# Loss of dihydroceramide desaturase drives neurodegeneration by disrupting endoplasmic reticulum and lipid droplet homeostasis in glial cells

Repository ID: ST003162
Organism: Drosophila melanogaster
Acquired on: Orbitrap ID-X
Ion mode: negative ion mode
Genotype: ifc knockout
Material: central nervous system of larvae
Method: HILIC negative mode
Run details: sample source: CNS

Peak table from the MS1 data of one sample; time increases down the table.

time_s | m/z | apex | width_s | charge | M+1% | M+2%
499 | 123.056 | 2.6e3 | 12 | - | - | -
499 | 151.051 | 2.3e3 | 29 | - | - | -
499 | 107.050 | 2.1e3 | 10 | - | - | -
499 | 156.041 | 2.1e3 | 23 | - | - | -
499 | 228.950 | 2.0e3 | 21 | - | - | -
501 | 135.045 | 6.7e3 | 8 | - | - | -
501 | 235.954 | 4.3e3 | 50 | - | - | -
501 | 148.051 | 3.7e3 | 19 | - | - | -
501 | 118.041 | 3.4e3 | 27 | - | - | -
501 | 144.020 | 3.4e3 | 57 | - | - | -
501 | 162.982 | 3.3e3 | 46 | - | - | -
501 | 153.030 | 2.8e3 | 13 | - | - | -
501 | 146.036 | 2.3e3 | 19 | - | - | -
501 | 127.015 | 2.1e3 | 33 | - | - | -
501 | 101.061 | 2.1e3 | 25 | - | - | -
501 | 144.030 | 1.9e3 | 48 | - | - | -
501 | 160.051 | 1.8e3 | 77 | - | - | -
501 | 146.046 | 1.8e3 | 42 | - | - | -
503 | 194.906 | 2.0e4 | 21 | - | - | -
503 | 114.056 | 7.5e3 | 305 | - | - | -
503 | 118.051 | 7.3e3 | 289 | - | - | -
503 | 136.051 | 4.8e3 | 25 | - | - | -
503 | 171.067 | 4.7e3 | 86 | - | - | -
503 | 181.052 | 4.4e3 | 201 | - | - | -
503 | 93.008 | 3.6e3 | 31 | - | - | -
503 | 154.026 | 3.5e3 | 33 | - | - | -
503 | 139.051 | 3.4e3 | 61 | - | - | -
503 | 132.057 | 2.3e3 | 13 | - | - | -
503 | 161.047 | 2.2e3 | 27 | - | - | -
503 | 146.025 | 2.1e3 | 19 | - | - | -
503 | 162.067 | 2.0e3 | 36 | - | - | -
503 | 171.031 | 2.0e3 | 36 | - | - | -
503 | 272.883 | 2.0e3 | 11 | - | - | -
503 | 185.082 | 1.9e3 | 36 | - | - | -
503 | 176.046 | 1.8e3 | 23 | - | - | -
505 | 98.025 | 2.3e4 | 21 | - | - | -
505 | 157.052 | 1.3e4 | 31 | 1 | 10 | -
505 | 255.229 | 1.2e4 | 31 | - | - | -
505 | 172.958 | 6.3e3 | 31 | - | - | -
505 | 154.947 | 5.7e3 | 23 | - | - | -
505 | 117.929 | 5.4e3 | 21 | - | - | -
505 | 127.051 | 3.4e3 | 17 | - | - | -
505 | 171.103 | 3.3e3 | 31 | - | - | -
505 | 114.934 | 3.1e3 | 21 | - | - | -
505 | 143.915 | 2.9e3 | 15 | - | - | -
505 | 115.040 | 2.7e3 | 10 | - | - | -
505 | 86.025 | 2.6e3 | 25 | - | - | -
505 | 122.025 | 2.2e3 | 10 | - | - | -
505 | 183.068 | 2.2e3 | 69 | - | - | -
505 | 143.108 | 2.2e3 | 15 | - | - | -
505 | 199.170 | 2.2e3 | 10 | - | - | -
505 | 184.052 | 2.1e3 | 117 | - | - | -
505 | 135.056 | 2.1e3 | 84 | - | - | -
505 | 224.916 | 2.1e3 | 38 | - | - | -
505 | 87.003 | 1.9e3 | 31 | - | - | -
505 | 239.140 | 1.9e3 | 61 | - | - | -
505 | 74.993 | 1.8e3 | 17 | - | - | -
507 | 99.926 | 1.5e4 | 17 | - | - | -
507 | 98.024 | 4.8e3 | 117 | - | - | -
507 | 112.004 | 3.5e3 | 38 | - | - | -
507 | 142.041 | 3.3e3 | 23 | - | - | -
507 | 195.906 | 2.9e3 | 19 | - | - | -
507 | 105.046 | 2.8e3 | 10 | - | - | -
507 | 103.015 | 2.7e3 | 15 | - | - | -
507 | 165.030 | 2.7e3 | 134 | - | - | -
507 | 146.036 | 2.6e3 | 11 | - | - | -
507 | 169.098 | 2.6e3 | 71 | - | - | -
507 | 129.030 | 2.6e3 | 13 | - | - | -
507 | 187.098 | 2.6e3 | 38 | - | - | -
507 | 98.967 | 2.5e3 | 13 | - | - | -
507 | 94.030 | 2.4e3 | 13 | - | - | -
507 | 154.942 | 1.8e3 | 10 | - | - | -
507 | 85.004 | 1.8e3 | 15 | - | - | -
507 | 168.050 | 1.8e3 | 57 | - | - | -
509 | 68.014 | 1.4e4 | 130 | - | - | -
509 | 144.975 | 6.2e3 | 96 | - | - | -
509 | 175.025 | 3.1e3 | 15 | - | - | -
509 | 158.944 | 2.6e3 | 38 | - | - | -
509 | 117.046 | 2.2e3 | 40 | - | - | -
509 | 82.041 | 2.0e3 | 38 | - | - | -
509 | 94.993 | 2.0e3 | 11 | - | - | -
510 | 174.957 | 1.6e4 | 33 | - | - | -
510 | 164.072 | 3.6e3 | 17 | - | - | -
510 | 124.040 | 3.4e3 | 13 | - | - | -
510 | 144.057 | 3.0e3 | 17 | - | - | -
510 | 188.939 | 2.4e3 | 17 | - | - | -
510 | 160.015 | 2.0e3 | 33 | - | - | -
510 | 122.967 | 2.0e3 | 27 | - | - | -
510 | 156.066 | 2.0e3 | 44 | - | - | -
510 | 198.954 | 1.8e3 | 59 | - | - | -
510 | 182.047 | 1.8e3 | 71 | - | - | -
512 | 112.052 | 7.8e3 | 130 | - | - | -
512 | 172.063 | 5.7e3 | 73 | - | - | -
512 | 132.056 | 3.0e3 | 15 | - | - | -
512 | 189.040 | 2.9e3 | 11 | - | - | -
512 | 136.040 | 2.8e3 | 29 | - | - | -
512 | 122.036 | 2.7e3 | 52 | - | - | -
512 | 118.951 | 2.2e3 | 34 | - | - | -
512 | 73.029 | 2.2e3 | 17 | - | - | -
512 | 110.036 | 2.0e3 | 27 | - | - | -
512 | 84.020 | 1.9e3 | 17 | - | - | -
512 | 136.962 | 1.9e3 | 46 | - | - | -
512 | 176.046 | 1.9e3 | 21 | - | - | -
512 | 162.960 | 1.8e3 | 40 | - | - | -
514 | 166.957 | 4.9e3 | 27 | - | - | -
514 | 442.018 | 4.4e3 | 11 | - | - | -
514 | 118.041 | 4.2e3 | 15 | - | - | -
514 | 240.871 | 3.8e3 | 21 | - | - | -
514 | 129.056 | 3.8e3 | 19 | - | - | -
514 | 112.040 | 3.1e3 | 32 | - | - | -
514 | 237.871 | 2.7e3 | 21 | - | - | -
514 | 159.894 | 2.5e3 | 11 | - | - | -
514 | 234.872 | 2.5e3 | 17 | - | - | -
514 | 107.050 | 2.5e3 | 38 | - | - | -
514 | 236.871 | 2.4e3 | 15 | - | - | -
514 | 160.892 | 2.4e3 | 10 | - | - | -
514 | 129.039 | 2.0e3 | 36 | - | - | -
514 | 113.024 | 2.0e3 | 42 | - | - | -
514 | 228.932 | 2.0e3 | 29 | - | - | -
514 | 123.020 | 2.0e3 | 59 | - | - | -
514 | 173.047 | 1.8e3 | 29 | - | - | -
516 | 130.087 | 2.3e4 | 29 | - | - | -
516 | 148.052 | 3.8e3 | 71 | - | - | -
516 | 162.893 | 3.4e3 | 23 | - | - | -
516 | 238.870 | 3.2e3 | 23 | - | - | -
516 | 104.035 | 2.0e3 | 94 | - | - | -
516 | 144.066 | 2.0e3 | 40 | - | - | -
516 | 127.015 | 1.8e3 | 11 | - | - | -
516 | 85.004 | 1.8e3 | 11 | - | - | -
518 | 98.025 | 2.4e4 | 23 | - | - | -
518 | 154.947 | 5.6e3 | 23 | - | - | -
518 | 157.123 | 5.5e3 | 50 | - | - | -
518 | 132.020 | 5.4e3 | 55 | - | - | -
518 | 117.019 | 4.4e3 | 121 | - | - | -
518 | 120.057 | 4.2e3 | 50 | - | - | -
518 | 154.026 | 3.7e3 | 13 | - | - | -
518 | 100.040 | 3.0e3 | 36 | - | - | -
518 | 167.036 | 2.6e3 | 292 | - | - | -
518 | 81.046 | 2.6e3 | 21 | - | - | -
518 | 188.939 | 2.6e3 | 11 | - | - | -
518 | 105.046 | 2.4e3 | 11 | - | - | -
518 | 277.129 | 2.1e3 | 38 | - | - | -
518 | 156.895 | 2.1e3 | 34 | - | - | -
518 | 174.947 | 1.9e3 | 36 | - | - | -
518 | 132.030 | 1.8e3 | 17 | - | - | -
520 | 134.036 | 2.4e3 | 48 | - | - | -
520 | 129.030 | 2.1e3 | 10 | - | - | -
520 | 122.967 | 1.9e3 | 23 | - | - | -
522 | 174.953 | 5.4e3 | 17 | - | - | -
522 | 137.035 | 3.9e3 | 25 | - | - | -
522 | 124.040 | 3.6e3 | 11 | - | - | -
522 | 129.055 | 2.6e3 | 8 | - | - | -
522 | 74.993 | 1.8e3 | 25 | - | - | -
524 | 173.494 | 4.6e3 | 59 | - | - | -
524 | 116.959 | 2.0e3 | 50 | - | - | -
526 | 153.030 | 3.1e3 | 36 | - | - | -
526 | 86.025 | 2.9e3 | 23 | - | - | -
526 | 115.040 | 2.6e3 | 21 | - | - | -
526 | 132.056 | 2.3e3 | 11 | - | - | -
528 | 138.031 | 7.3e3 | 61 | - | - | -
528 | 114.936 | 6.9e3 | 32 | - | - | -
528 | 293.176 | 6.9e3 | 111 | 1 | 26 | -
528 | 111.020 | 6.7e3 | 191 | - | - | -
528 | 125.900 | 5.4e3 | 134 | - | - | -
528 | 76.970 | 4.8e3 | 84 | - | - | -
528 | 125.036 | 4.6e3 | 42 | - | - | -
528 | 155.046 | 4.6e3 | 11 | - | - | -
528 | 136.051 | 4.5e3 | 8 | - | - | -
528 | 171.067 | 4.1e3 | 38 | - | - | -
528 | 118.041 | 3.7e3 | 11 | - | - | -
528 | 127.051 | 3.4e3 | 31 | - | - | -
528 | 144.020 | 2.9e3 | 17 | - | - | -
528 | 258.913 | 2.9e3 | 36 | - | - | -
528 | 110.025 | 2.9e3 | 17 | - | - | -
528 | 123.056 | 2.7e3 | 13 | - | - | -
528 | 129.030 | 2.6e3 | 44 | - | - | -
528 | 158.047 | 2.4e3 | 48 | - | - | -
528 | 145.051 | 2.3e3 | 23 | - | - | -
528 | 156.041 | 2.3e3 | 25 | - | - | -
528 | 199.170 | 2.2e3 | 38 | - | - | -
528 | 151.051 | 2.2e3 | 54 | - | - | -
528 | 74.991 | 2.2e3 | 61 | - | - | -
528 | 150.056 | 2.2e3 | 36 | - | - | -
528 | 85.004 | 2.1e3 | 34 | - | - | -
528 | 173.047 | 1.9e3 | 21 | - | - | -
528 | 127.897 | 1.9e3 | 50 | - | - | -
528 | 176.046 | 1.9e3 | 17 | - | - | -
528 | 196.063 | 1.8e3 | 15 | - | - | -
530 | 89.024 | 1.7e4 | 44 | - | - | -
530 | 99.019 | 1.0e4 | 23 | - | - | -
530 | 147.030 | 4.5e3 | 33 | - | - | -
530 | 124.040 | 3.9e3 | 21 | - | - | -
530 | 129.019 | 3.5e3 | 55 | - | - | -
530 | 94.030 | 2.9e3 | 31 | - | - | -
530 | 171.103 | 2.8e3 | 27 | - | - | -
530 | 81.046 | 2.8e3 | 34 | - | - | -
530 | 154.942 | 2.4e3 | 27 | - | - | -
530 | 122.025 | 2.3e3 | 27 | - | - | -
530 | 134.061 | 2.0e3 | 25 | - | - | -
530 | 132.030 | 2.0e3 | 21 | - | - | -
531 | 174.954 | 1.9e4 | 10 | - | - | -
531 | 113.036 | 1.9e4 | 27 | 1 | 5 | 16
531 | 96.009 | 4.7e3 | 46 | - | - | -
531 | 107.934 | 4.3e3 | 55 | - | - | -
531 | 106.041 | 3.9e3 | 10 | - | - | -
531 | 191.017 | 3.7e3 | 11 | - | - | -
531 | 115.051 | 3.0e3 | 38 | - | - | -
531 | 85.029 | 3.0e3 | 13 | - | - | -
531 | 105.046 | 2.8e3 | 13 | - | - | -
531 | 157.087 | 2.6e3 | 55 | - | - | -
533 | 136.051 | 3.8e3 | 17 | - | - | -
533 | 103.015 | 3.2e3 | 42 | - | - | -
533 | 162.982 | 3.2e3 | 19 | - | - | -
533 | 144.020 | 3.1e3 | 17 | - | - | -
533 | 316.898 | 2.4e3 | 27 | - | - | -
533 | 111.009 | 2.3e3 | 25 | - | - | -
533 | 133.014 | 2.2e3 | 21 | - | - | -
533 | 135.056 | 1.9e3 | 34 | - | - | -
533 | 73.029 | 1.8e3 | 21 | - | - | -
535 | 93.019 | 4.4e3 | 13 | - | - | -
535 | 294.916 | 4.0e3 | 38 | - | - | -
535 | 93.008 | 3.3e3 | 13 | - | - | -
535 | 171.139 | 1.9e3 | 25 | - | - | -
535 | 117.046 | 1.8e3 | 42 | - | - | -
535 | 170.036 | 1.8e3 | 29 | - | - | -
537 | 148.040 | 1.1e4 | 321 | - | - | -
537 | 160.025 | 4.0e3 | 32 | - | - | -
537 | 155.046 | 3.5e3 | 8 | - | - | -
537 | 164.072 | 3.3e3 | 29 | - | - | -
537 | 105.046 | 2.7e3 | 15 | - | - | -
537 | 122.036 | 2.6e3 | 11 | - | - | -
537 | 297.244 | 2.5e3 | 153 | - | - | -
537 | 217.022 | 2.3e3 | 25 | - | - | -
537 | 155.036 | 2.2e3 | 33 | - | - | -
537 | 192.023 | 2.1e3 | 50 | - | - | -
537 | 216.925 | 1.9e3 | 21 | - | - | -
537 | 236.931 | 1.8e3 | 129 | - | - | -
537 | 144.066 | 1.8e3 | 11 | - | - | -
539 | 109.041 | 4.1e3 | 10 | - | - | -
539 | 87.045 | 3.2e3 | 48 | - | - | -
539 | 139.051 | 2.8e3 | 44 | - | - | -
539 | 143.108 | 2.4e3 | 57 | - | - | -
539 | 168.991 | 2.2e3 | 10 | - | - | -
541 | 91.030 | 2.2e4 | 25 | - | - | -
541 | 184.986 | 6.5e3 | 17 | - | - | -
541 | 93.035 | 2.5e3 | 8 | - | - | -
541 | 200.953 | 1.9e3 | 19 | - | - | -
543 | 116.035 | 1.5e4 | 48 | - | - | -
543 | 102.020 | 5.3e3 | 144 | - | - | -
543 | 88.004 | 5.2e3 | 297 | - | - | -
543 | 130.051 | 4.4e3 | 75 | - | - | -
543 | 142.041 | 3.4e3 | 33 | - | - | -
543 | 135.945 | 3.0e3 | 8 | - | - | -
543 | 74.994 | 3.0e3 | 21 | - | - | -
543 | 143.035 | 2.9e3 | 57 | - | - | -
543 | 117.929 | 2.6e3 | 17 | - | - | -
543 | 144.056 | 2.3e3 | 10 | - | - | -
545 | 135.045 | 8.4e3 | 59 | - | - | -
545 | 514.954 | 2.8e3 | 13 | - | - | -
545 | 86.025 | 2.5e3 | 13 | - | - | -
545 | 133.014 | 2.4e3 | 23 | - | - | -
545 | 115.051 | 2.3e3 | 11 | - | - | -
545 | 107.050 | 2.3e3 | 31 | - | - | -
545 | 256.906 | 2.0e3 | 36 | - | - | -
545 | 185.082 | 1.9e3 | 11 | - | - | -
547 | 107.025 | 5.3e3 | 63 | - | - | -
547 | 130.041 | 5.2e3 | 27 | - | - | -
547 | 137.035 | 4.9e3 | 19 | - | - | -
547 | 110.025 | 3.6e3 | 25 | - | - | -
547 | 155.046 | 3.2e3 | 29 | - | - | -
547 | 153.030 | 2.7e3 | 8 | - | - | -
547 | 146.036 | 2.2e3 | 42 | - | - | -
547 | 146.025 | 2.0e3 | 19 | - | - | -
547 | 87.003 | 2.0e3 | 23 | - | - | -
549 | 109.041 | 4.5e3 | 46 | - | - | -
549 | 125.035 | 3.4e3 | 8 | - | - | -
549 | 118.041 | 3.2e3 | 19 | - | - | -
549 | 93.035 | 2.6e3 | 11 | - | - | -
549 | 73.029 | 2.1e3 | 21 | - | - | -
551 | 127.051 | 2.9e3 | 8 | - | - | -
551 | 98.967 | 2.8e3 | 33 | - | - | -
551 | 86.025 | 2.5e3 | 33 | - | - | -
552 | 112.052 | 6.6e3 | 17 | - | - | -
552 | 136.051 | 3.6e3 | 17 | - | - | -
552 | 74.994 | 3.1e3 | 15 | - | - | -
552 | 170.997 | 2.7e3 | 23 | - | - | -
552 | 212.912 | 1.8e3 | 34 | - | - | -
554 | 173.495 | 4.4e3 | 6 | - | - | -
554 | 144.020 | 3.5e3 | 13 | - | - | -
554 | 100.040 | 3.4e3 | 8 | - | - | -
554 | 144.056 | 2.5e3 | 8 | - | - | -
554 | 150.056 | 2.5e3 | 60 | - | - | -
556 | 89.024 | 1.8e4 | 69 | - | - | -
556 | 570.848 | 2.7e3 | 35 | - | - | -
556 | 115.051 | 2.5e3 | 21 | - | - | -
556 | 130.931 | 2.2e3 | 33 | - | - | -
558 | 78.959 | 9.3e3 | 13 | - | - | -
558 | 184.986 | 5.4e3 | 12 | - | - | -
558 | 125.036 | 4.1e3 | 17 | - | - | -
558 | 108.020 | 3.2e3 | 10 | - | - | -
558 | 252.934 | 3.2e3 | 115 | - | - | -
558 | 112.004 | 3.1e3 | 42 | - | - | -
558 | 112.937 | 2.8e3 | 10 | - | - | -
558 | 105.046 | 2.7e3 | 15 | - | - | -
558 | 162.067 | 2.1e3 | 96 | - | - | -
558 | 199.170 | 1.9e3 | 15 | - | - | -
558 | 156.041 | 1.8e3 | 19 | - | - | -
558 | 101.061 | 1.8e3 | 13 | - | - | -
560 | 156.943 | 7.9e3 | 15 | - | - | -
560 | 107.934 | 4.8e3 | 19 | - | - | -
560 | 154.026 | 3.3e3 | 31 | - | - | -
560 | 160.015 | 2.0e3 | 27 | - | - | -
560 | 110.036 | 2.0e3 | 59 | - | - | -
562 | 137.035 | 3.7e3 | 10 | - | - | -
562 | 132.057 | 2.2e3 | 27 | - | - | -
562 | 117.046 | 1.9e3 | 35 | - | - | -
564 | 83.025 | 2.4e4 | 23 | - | - | -
564 | 255.229 | 9.7e3 | 21 | - | - | -
564 | 176.961 | 4.3e3 | 13 | - | - | -
564 | 135.945 | 4.0e3 | 21 | - | - | -
564 | 272.934 | 3.8e3 | 84 | - | - | -
564 | 392.877 | 3.5e3 | 86 | - | - | -
564 | 138.935 | 2.9e3 | 42 | - | - | -
564 | 94.030 | 2.3e3 | 25 | - | - | -
564 | 350.912 | 2.0e3 | 8 | - | - | -
564 | 182.036 | 1.9e3 | 59 | - | - | -
566 | 93.019 | 4.7e3 | 17 | - | - | -
566 | 106.041 | 4.3e3 | 58 | - | - | -
566 | 118.041 | 4.3e3 | 15 | - | - | -
566 | 160.025 | 3.0e3 | 27 | - | - | -
566 | 122.025 | 2.5e3 | 19 | - | - | -
566 | 156.041 | 1.9e3 | 38 | - | - | -
568 | 91.030 | 2.2e4 | 13 | 1 | 6 | 13
568 | 74.024 | 7.1e3 | 50 | - | - | -
568 | 112.984 | 5.8e3 | 13 | - | - | -
568 | 117.019 | 4.3e3 | 40 | - | - | -
568 | 283.259 | 3.7e3 | 8 | - | - | -
568 | 120.057 | 3.4e3 | 65 | - | - | -
568 | 327.845 | 2.2e3 | 35 | - | - | -
568 | 160.015 | 1.8e3 | 10 | - | - | -
570 | 326.846 | 8.0e3 | 54 | 2 | 31 | -
570 | 94.013 | 4.8e3 | 17 | - | - | -
570 | 138.031 | 4.6e3 | 33 | - | - | -
570 | 164.071 | 3.1e3 | 8 | - | - | -
570 | 127.051 | 2.8e3 | 10 | - | - | -
570 | 112.040 | 2.7e3 | 29 | - | - | -
570 | 132.057 | 2.4e3 | 15 | - | - | -
570 | 209.009 | 2.3e3 | 12 | - | - | -
570 | 414.859 | 2.1e3 | 106 | - | - | -
570 | 166.957 | 2.1e3 | 21 | - | - | -
570 | 129.039 | 2.0e3 | 38 | - | - | -
570 | 135.056 | 1.9e3 | 56 | - | - | -
570 | 326.348 | 1.8e3 | 36 | - | - | -
572 | 135.945 | 5.4e3 | 23 | - | - | -
572 | 96.009 | 4.6e3 | 35 | - | - | -
572 | 144.020 | 3.3e3 | 15 | - | - | -
572 | 108.020 | 3.3e3 | 23 | - | - | -
572 | 170.997 | 3.2e3 | 35 | - | - | -
572 | 136.040 | 3.0e3 | 23 | - | - | -
572 | 143.108 | 2.1e3 | 25 | - | - | -
572 | 158.082 | 1.8e3 | 17 | - | - | -
572 | 101.061 | 1.8e3 | 21 | - | - | -
574 | 130.041 | 4.6e3 | 19 | - | - | -
574 | 111.056 | 3.3e3 | 10 | - | - | -
574 | 103.015 | 2.9e3 | 27 | - | - | -
574 | 81.046 | 2.4e3 | 13 | - | - | -
574 | 137.940 | 2.2e3 | 38 | - | - | -
574 | 325.848 | 2.0e3 | 29 | - | - | -
574 | 143.071 | 2.0e3 | 56 | - | - | -
575 | 142.051 | 6.1e3 | 159 | - | - | -
575 | 85.029 | 3.6e3 | 71 | - | - | -
575 | 116.934 | 3.3e3 | 15 | - | - | -
575 | 107.050 | 2.1e3 | 36 | - | - | -
575 | 123.020 | 1.9e3 | 17 | - | - | -
577 | 78.959 | 9.3e3 | 17 | - | - | -
577 | 147.030 | 3.2e3 | 46 | - | - | -
577 | 141.030 | 3.2e3 | 17 | - | - | -
577 | 105.046 | 2.5e3 | 15 | - | - | -
577 | 117.929 | 1.8e3 | 44 | - | - | -
579 | 234.924 | 2.1e4 | 115 | - | - | -
579 | 126.903 | 8.9e3 | 17 | - | - | -
579 | 135.045 | 7.9e3 | 29 | - | - | -
579 | 194.906 | 7.5e3 | 23 | - | - | -
579 | 114.936 | 6.8e3 | 27 | - | - | -
579 | 157.123 | 4.9e3 | 23 | - | - | -
579 | 137.036 | 3.6e3 | 19 | - | - | -
579 | 274.882 | 3.4e3 | 42 | - | - | -
579 | 124.040 | 3.3e3 | 15 | - | - | -
579 | 148.051 | 2.8e3 | 17 | - | - | -
579 | 127.051 | 2.5e3 | 8 | - | - | -
579 | 122.025 | 2.4e3 | 23 | - | - | -
579 | 169.098 | 2.1e3 | 21 | - | - | -
581 | 216.934 | 3.2e3 | 165 | - | - | -
581 | 86.025 | 2.8e3 | 25 | - | - | -
581 | 158.036 | 2.8e3 | 21 | - | - | -
581 | 112.040 | 2.8e3 | 15 | - | - | -
581 | 94.030 | 2.3e3 | 17 | - | - | -
581 | 162.031 | 2.2e3 | 13 | - | - | -
581 | 153.030 | 2.1e3 | 13 | - | - | -
581 | 146.036 | 2.1e3 | 25 | - | - | -
